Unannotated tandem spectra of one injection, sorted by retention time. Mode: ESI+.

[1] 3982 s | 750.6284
183.993 | 1000; 626.698 | 603; 184.964 | 295; 186.028 | 83; 732.777 | 65; 364.389 | 64; 390.346 | 62

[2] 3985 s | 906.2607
355.071 | 1000; 359.029 | 745; 341.018 | 725; 221.085 | 677; 149.045 | 515; 299.062 | 445; 281.052 | 435; 225.043 | 434; 285.010 | 357; 429.089 | 274; 239.095 | 273; 400.986 | 199; 415.038 | 189; 344.977 | 98; 267.000 | 96; 167.056 | 89; 418.997 | 77; 207.033 | 74; 147.066 | 73; 184.074 | 70; 475.003 | 56; 326.966 | 49

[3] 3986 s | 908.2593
355.071 | 1000; 221.085 | 818; 359.029 | 702; 149.045 | 685; 341.018 | 612; 299.062 | 547; 281.052 | 520; 225.043 | 516; 357.069 | 507; 356.071 | 431; 343.016 | 405; 239.095 | 372; 285.010 | 352; 361.027 | 331; 360.030 | 314; 342.019 | 287; 429.089 | 250; 431.089 | 230; 222.085 | 199; 430.089 | 182; 282.051 | 166; 283.049 | 163; 301.059 | 160; 300.062 | 154; 167.055 | 150; 223.080 | 144; 415.037 | 141; 286.010 | 137

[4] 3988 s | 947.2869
184.074 | 1000; 185.076 | 171; 125.000 | 116; 146.982 | 109; 803.745 | 59; 786.112 | 57; 164.212 | 57; 224.922 | 56; 636.674 | 55; 173.067 | 53; 782.657 | 53; 784.114 | 53; 235.908 | 52; 632.739 | 51; 444.170 | 50; 254.889 | 50; 339.130 | 49; 368.851 | 46

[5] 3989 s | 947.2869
928.958 | 1000; 887.859 | 709; 888.905 | 565; 862.825 | 514; 930.003 | 499; 861.887 | 490; 886.871 | 393; 836.970 | 268; 520.693 | 222; 784.832 | 218; 835.910 | 204; 492.550 | 199; 663.443 | 193; 828.759 | 186; 911.066 | 178; 915.387 | 164; 865.758 | 131; 763.705 | 119; 816.936 | 112; 809.959 | 108; 608.683 | 106; 889.767 | 104; 660.795 | 103; 870.798 | 100; 690.720 | 100; 880.936 | 99; 764.758 | 98; 770.925 | 97

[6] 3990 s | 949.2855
889.725 | 1000; 864.730 | 349; 931.887 | 206; 863.925 | 155; 931.150 | 128; 888.762 | 125; 890.742 | 119; 940.955 | 109; 810.693 | 98; 811.816 | 95; 520.500 | 85; 502.546 | 83; 891.886 | 75; 765.957 | 72; 492.484 | 66; 875.233 | 65; 913.001 | 63; 579.820 | 58; 621.588 | 58; 905.673 | 57; 886.563 | 57; 862.841 | 54; 825.860 | 54; 746.194 | 53; 614.750 | 51; 916.801 | 51; 728.671 | 49; 766.565 | 48

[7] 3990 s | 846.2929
221.085 | 1000; 225.043 | 679; 149.045 | 449; 239.095 | 387; 281.051 | 325; 299.062 | 319; 184.074 | 257; 295.103 | 251; 207.033 | 129; 355.070 | 109; 787.561 | 101; 369.122 | 87; 167.056 | 81; 147.066 | 69; 663.569 | 55; 146.982 | 51; 209.012 | 41

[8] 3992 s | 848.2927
184.074 | 1000; 221.085 | 378; 225.043 | 263; 149.045 | 201; 239.095 | 156; 299.062 | 107; 281.051 | 107; 222.085 | 81; 223.081 | 76; 295.104 | 69; 227.039 | 61; 226.044 | 60; 207.032 | 44; 282.053 | 42; 301.060 | 42

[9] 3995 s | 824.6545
765.699 | 1000; 183.988 | 793; 764.775 | 369; 641.684 | 71; 683.697 | 49

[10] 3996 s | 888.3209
829.633 | 1000; 869.872 | 327; 705.763 | 275; 870.942 | 243; 828.695 | 209; 827.800 | 103; 871.888 | 59; 183.985 | 58; 606.381 | 54; 604.308 | 52; 704.861 | 45

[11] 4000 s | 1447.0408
853.405 | 1000; 871.594 | 853; 872.795 | 508; 869.750 | 442; 1412.290 | 293; 1193.938 | 285; 1145.957 | 284; 1398.832 | 270; 854.678 | 266; 873.651 | 260; 1135.030 | 221; 1386.449 | 204; 1300.190 | 199; 826.344 | 187; 877.656 | 186; 893.743 | 183; 1429.717 | 173; 1184.868 | 156; 1207.561 | 152; 810.551 | 150; 1370.060 | 148; 965.720 | 146; 880.567 | 144; 843.950 | 144; 896.855 | 137; 576.682 | 135; 992.412 | 134; 717.740 | 132

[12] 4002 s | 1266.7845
1015.797 | 1000; 1249.445 | 774; 983.668 | 504; 1208.201 | 497; 1250.391 | 474; 641.417 | 419; 1160.649 | 404; 975.754 | 305; 692.872 | 304; 1126.271 | 302; 1018.020 | 296; 1124.367 | 284; 358.381 | 252; 817.841 | 244; 897.090 | 243; 592.622 | 236; 1240.546 | 226; 702.450 | 224; 653.755 | 223; 1134.526 | 218; 1082.411 | 207; 693.702 | 207; 443.468 | 203; 550.547 | 200; 1180.875 | 198; 1251.542 | 197; 513.601 | 195; 1166.326 | 186

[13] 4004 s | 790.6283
184.022 | 1000; 605.667 | 248; 184.980 | 136; 666.817 | 86; 649.725 | 53; 772.832 | 41

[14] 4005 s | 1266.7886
1206.167 | 1000; 1204.189 | 966; 1249.237 | 809; 1208.737 | 675; 1137.163 | 437; 934.027 | 431; 658.558 | 425; 996.805 | 389; 951.863 | 354; 798.609 | 347; 1248.241 | 346; 766.639 | 342; 1022.542 | 334; 891.896 | 323; 1192.132 | 323; 1180.875 | 320; 820.518 | 318; 754.588 | 313; 608.708 | 300; 680.825 | 299; 1182.029 | 297; 977.838 | 294; 1231.238 | 294; 1231.953 | 262; 493.515 | 246; 982.768 | 242; 1127.108 | 242; 1080.357 | 240

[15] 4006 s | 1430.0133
853.607 | 1000; 851.786 | 704; 852.785 | 663; 854.812 | 605; 1411.566 | 388; 1412.556 | 377; 879.672 | 355; 603.598 | 287; 580.543 | 254; 1370.616 | 242; 577.642 | 240; 647.806 | 239; 855.597 | 239; 825.591 | 226; 1285.200 | 221; 1145.778 | 216; 578.735 | 195; 840.276 | 185; 793.693 | 179; 1034.000 | 175; 824.659 | 158; 1243.179 | 154; 1177.232 | 153; 1117.097 | 152; 979.938 | 148; 849.331 | 136; 1172.176 | 133; 525.264 | 131

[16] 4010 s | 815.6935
184.003 | 1000; 797.824 | 197; 185.021 | 119; 185.991 | 44

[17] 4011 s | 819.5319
184.074 | 1000; 185.077 | 208; 186.078 | 131; 125.000 | 58; 95.085 | 43

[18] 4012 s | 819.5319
463.540 | 1000; 760.720 | 368; 322.095 | 290; 802.016 | 193; 184.062 | 191; 634.754 | 178; 802.798 | 118; 801.105 | 76; 504.467 | 65; 759.743 | 61; 678.856 | 59; 185.013 | 52

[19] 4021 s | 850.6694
791.710 | 1000; 183.956 | 580; 790.625 | 120; 667.674 | 85; 709.734 | 51; 792.610 | 44

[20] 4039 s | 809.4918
750.701 | 1000; 435.520 | 718; 417.500 | 389; 749.648 | 280; 340.057 | 128; 626.689 | 81; 791.973 | 74; 792.647 | 61; 625.668 | 60; 184.071 | 58; 751.321 | 47; 711.862 | 47

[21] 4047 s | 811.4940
751.666 | 1000; 435.515 | 913; 752.760 | 513; 627.728 | 189; 794.672 | 164; 340.153 | 158; 184.063 | 144; 342.080 | 142; 793.809 | 134; 341.140 | 84; 792.846 | 71; 628.775 | 54; 434.294 | 47; 263.280 | 45

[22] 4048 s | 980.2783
281.051 | 1000; 359.029 | 992; 355.070 | 954; 221.085 | 954; 299.062 | 947; 149.045 | 923; 341.018 | 890; 225.043 | 696; 415.037 | 493; 239.095 | 447; 285.010 | 396; 400.985 | 241; 344.977 | 239; 429.088 | 224; 147.066 | 159; 167.055 | 151; 266.999 | 129; 207.033 | 125; 326.966 | 105; 475.002 | 82; 418.995 | 78; 295.103 | 56; 324.984 | 43; 209.011 | 42

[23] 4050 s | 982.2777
149.045 | 1000; 281.052 | 608; 225.043 | 591; 299.062 | 589; 221.084 | 566; 359.029 | 409; 341.018 | 407; 285.009 | 402; 239.095 | 234; 282.052 | 213; 300.064 | 206; 344.975 | 205; 266.999 | 202; 355.067 | 197; 361.026 | 179; 301.058 | 170; 147.067 | 162; 343.018 | 155; 342.018 | 152; 360.029 | 132; 283.050 | 125; 167.054 | 125; 222.087 | 114; 286.013 | 103; 207.032 | 97; 415.035 | 96; 227.038 | 91; 151.041 | 91

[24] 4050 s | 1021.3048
184.073 | 1000; 390.035 | 983; 330.961 | 976; 525.580 | 706; 496.545 | 616; 497.548 | 584; 524.576 | 529; 329.961 | 378; 389.035 | 342; 820.588 | 244; 328.959 | 155; 807.592 | 99; 819.595 | 97; 808.588 | 92; 388.033 | 91; 230.959 | 79; 637.963 | 65; 296.940 | 64; 838.946 | 62; 448.355 | 61; 120.900 | 61; 132.081 | 54

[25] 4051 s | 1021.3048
497.712 | 1000; 962.710 | 774; 525.751 | 767; 524.611 | 729; 961.736 | 582; 1004.033 | 273; 1002.951 | 273; 390.118 | 254; 961.003 | 189; 389.103 | 162; 838.748 | 152; 331.087 | 146; 874.802 | 114; 963.694 | 97; 611.341 | 92; 916.070 | 82; 329.735 | 80; 863.777 | 63; 936.977 | 60; 887.782 | 56; 652.634 | 50; 767.655 | 50; 658.794 | 48; 594.610 | 48; 428.452 | 48; 836.818 | 48; 876.724 | 46; 969.845 | 46

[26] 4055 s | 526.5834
507.827 | 1000; 508.802 | 51

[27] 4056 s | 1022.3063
963.659 | 1000; 1006.108 | 685; 498.719 | 313; 964.786 | 292; 525.831 | 277; 1005.038 | 252; 390.188 | 206; 526.764 | 190; 497.805 | 147; 966.099 | 141; 877.822 | 137; 839.898 | 132; 936.286 | 120; 1007.153 | 115; 923.406 | 113; 414.342 | 96; 615.835 | 91; 864.104 | 89; 605.858 | 83; 891.094 | 82; 935.292 | 74; 524.771 | 74; 823.630 | 72; 938.799 | 71; 977.516 | 66; 891.783 | 66; 633.505 | 63; 685.102 | 62

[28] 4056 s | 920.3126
184.074 | 1000; 221.085 | 142; 185.077 | 104; 225.043 | 94; 149.045 | 62; 239.095 | 56; 281.051 | 48

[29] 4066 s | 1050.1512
525.581 | 1000; 524.577 | 523; 526.584 | 500; 268.300 | 105; 296.332 | 100; 297.335 | 76; 269.304 | 75; 507.570 | 57

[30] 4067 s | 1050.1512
525.650 | 1000; 524.700 | 556; 526.619 | 463

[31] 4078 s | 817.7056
183.971 | 1000; 799.758 | 266; 184.989 | 237; 186.075 | 78

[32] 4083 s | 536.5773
519.260 | 1000; 518.524 | 429; 503.113 | 387; 520.170 | 323; 281.138 | 190; 504.185 | 111; 299.174 | 50; 476.534 | 46; 478.357 | 42

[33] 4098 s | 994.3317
221.084 | 1000; 225.043 | 836; 149.045 | 485; 239.095 | 435; 281.052 | 409; 299.062 | 388; 295.102 | 207; 207.032 | 134; 167.056 | 114; 184.073 | 111; 147.066 | 98; 355.070 | 92; 209.013 | 55; 330.961 | 52; 369.122 | 51; 285.010 | 49; 410.978 | 47; 390.032 | 46; 276.340 | 44; 441.844 | 43; 592.754 | 42; 267.797 | 40

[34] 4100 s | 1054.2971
355.070 | 1000; 221.085 | 824; 299.062 | 645; 281.051 | 639; 149.045 | 565; 359.029 | 517; 225.043 | 510; 341.018 | 505; 285.010 | 350; 415.037 | 323; 239.095 | 321; 344.977 | 175; 400.984 | 157; 429.089 | 121; 266.999 | 112; 167.055 | 88; 147.066 | 78; 207.033 | 72; 326.965 | 72; 418.996 | 65; 475.000 | 58; 209.012 | 44; 390.037 | 44; 295.104 | 40

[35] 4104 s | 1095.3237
1078.181 | 1000; 1033.992 | 558; 1079.247 | 432; 1050.976 | 271; 1036.197 | 270; 1064.599 | 223; 487.479 | 208; 913.024 | 178; 713.949 | 174; 1039.998 | 170; 1038.317 | 168; 603.728 | 157; 1037.495 | 157; 940.490 | 143; 1060.132 | 136; 1060.993 | 134; 964.035 | 131; 816.629 | 126; 1005.371 | 115; 1051.777 | 115; 855.730 | 114; 1056.043 | 104; 908.869 | 99; 960.859 | 97; 906.378 | 97; 605.707 | 97; 708.772 | 95; 920.217 | 94

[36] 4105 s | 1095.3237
1077.072 | 1000; 1078.090 | 554; 490.569 | 438; 1007.195 | 415; 491.427 | 266; 603.742 | 262; 734.783 | 254; 1035.271 | 234; 1060.106 | 227; 1066.116 | 216; 1051.524 | 211; 980.171 | 210; 504.539 | 198; 1035.931 | 192; 923.975 | 168; 880.981 | 147; 518.447 | 141; 513.616 | 133; 837.708 | 129; 1086.899 | 121; 605.584 | 120; 493.374 | 118; 492.494 | 114; 1078.739 | 109; 464.319 | 105; 532.412 | 100; 519.535 | 92; 1032.927 | 91

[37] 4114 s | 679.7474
366.373 | 1000; 352.394 | 972; 660.702 | 588; 661.706 | 465; 367.377 | 315; 353.398 | 270; 356.390 | 181; 662.714 | 113; 548.577 | 94; 370.370 | 71; 184.074 | 65; 357.394 | 58; 493.263 | 43

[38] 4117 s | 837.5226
654.617 | 1000; 778.609 | 452; 146.982 | 108; 340.006 | 46

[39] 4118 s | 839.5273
779.811 | 1000; 780.741 | 383; 778.967 | 108; 655.768 | 44

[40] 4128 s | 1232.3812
237.080 | 1000; 238.081 | 177; 223.066 | 116; 1140.522 | 73; 465.855 | 72; 811.237 | 70; 462.084 | 67; 288.214 | 65; 130.077 | 65; 502.287 | 65; 187.117 | 64; 941.440 | 64; 1215.298 | 63; 1159.098 | 62; 1180.276 | 57; 108.993 | 54

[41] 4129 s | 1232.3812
1215.507 | 1000; 311.123 | 627; 355.171 | 455; 1216.365 | 427; 682.018 | 368; 371.169 | 343; 1128.190 | 316; 312.171 | 310; 608.334 | 300; 625.744 | 297; 1190.474 | 290; 880.851 | 283; 445.145 | 267; 1214.541 | 253; 340.340 | 248; 341.245 | 235; 873.037 | 227; 978.541 | 225; 838.161 | 225; 1174.353 | 223; 740.204 | 208; 460.048 | 203; 681.148 | 201; 904.537 | 191; 1173.391 | 186; 1192.125 | 185; 430.090 | 184; 1052.272 | 181

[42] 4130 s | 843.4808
183.989 | 1000; 825.840 | 170; 185.006 | 166; 824.870 | 150; 826.785 | 150; 783.713 | 108; 576.665 | 100; 522.552 | 95; 572.599 | 53; 575.632 | 53; 521.555 | 45

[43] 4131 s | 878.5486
819.776 | 1000; 695.792 | 867; 737.895 | 795; 818.838 | 715; 860.880 | 705; 835.810 | 497; 860.054 | 481; 184.187 | 427; 640.609 | 399; 694.826 | 307; 838.137 | 306; 796.862 | 267; 861.795 | 266; 614.873 | 197; 591.721 | 163; 596.771 | 158; 397.152 | 155; 623.661 | 152; 838.963 | 149; 848.821 | 144; 820.855 | 144; 604.941 | 144; 563.874 | 139; 496.601 | 132; 801.732 | 131; 804.530 | 128; 639.482 | 125; 502.651 | 123

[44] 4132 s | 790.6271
184.020 | 1000; 605.661 | 610; 649.660 | 108; 185.006 | 87; 773.984 | 86; 772.926 | 79; 666.776 | 72; 731.437 | 46; 747.707 | 40

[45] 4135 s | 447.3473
289.137 | 1000; 141.070 | 783; 307.225 | 371; 85.093 | 219; 99.067 | 181; 148.955 | 66

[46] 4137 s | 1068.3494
225.043 | 1000; 221.084 | 976; 149.045 | 653; 281.051 | 395; 299.062 | 377; 239.095 | 369; 222.085 | 221; 226.043 | 217; 282.053 | 151; 147.066 | 135; 300.062 | 130; 207.032 | 122; 209.012 | 121; 167.056 | 101; 240.097 | 76; 355.069 | 57; 285.011 | 54; 295.102 | 51; 572.889 | 41

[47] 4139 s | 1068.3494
221.085 | 1000; 225.043 | 950; 149.045 | 601; 299.063 | 426; 281.051 | 417; 239.095 | 401; 207.033 | 153; 295.105 | 152; 355.070 | 114; 167.055 | 98; 147.066 | 88; 209.011 | 67; 369.124 | 58

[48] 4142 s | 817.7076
184.034 | 1000; 799.815 | 277; 185.005 | 257; 186.032 | 81

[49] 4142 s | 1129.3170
221.085 | 1000; 149.045 | 874; 355.070 | 859; 281.052 | 806; 225.043 | 751; 299.062 | 681; 341.018 | 598; 359.029 | 589; 285.010 | 405; 239.095 | 369; 356.072 | 369; 357.067 | 288; 361.028 | 286; 343.017 | 254; 300.062 | 219; 360.030 | 218; 222.086 | 216; 342.018 | 203; 415.035 | 196; 282.052 | 192; 301.059 | 180; 400.986 | 167; 267.000 | 164; 147.066 | 157; 167.056 | 152; 429.090 | 143; 226.044 | 143; 344.978 | 138

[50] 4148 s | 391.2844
148.983 | 1000; 279.160 | 922; 113.066 | 258; 166.983 | 204; 261.055 | 138; 71.046 | 115

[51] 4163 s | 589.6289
571.649 | 1000; 151.095 | 160; 572.736 | 130; 505.715 | 122; 435.465 | 116; 463.481 | 114; 393.433 | 110; 165.094 | 96; 533.709 | 87; 379.456 | 85; 235.219 | 85; 179.165 | 79; 519.702 | 71; 323.310 | 70; 295.355 | 69; 445.678 | 66; 193.151 | 66; 365.378 | 62; 553.779 | 61; 337.416 | 58; 491.601 | 54; 309.245 | 54; 123.067 | 52; 531.709 | 47

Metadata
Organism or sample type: Homo sapiens
Mass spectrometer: LTQ Orbitrap Velos
This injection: method: lipidomics LC-MS/MS, positive mode, HSS T3, LTQ Orbitrap Velos; material: primary lung fibroblasts; treatment: mock infection (no virus); time: 36 h
Data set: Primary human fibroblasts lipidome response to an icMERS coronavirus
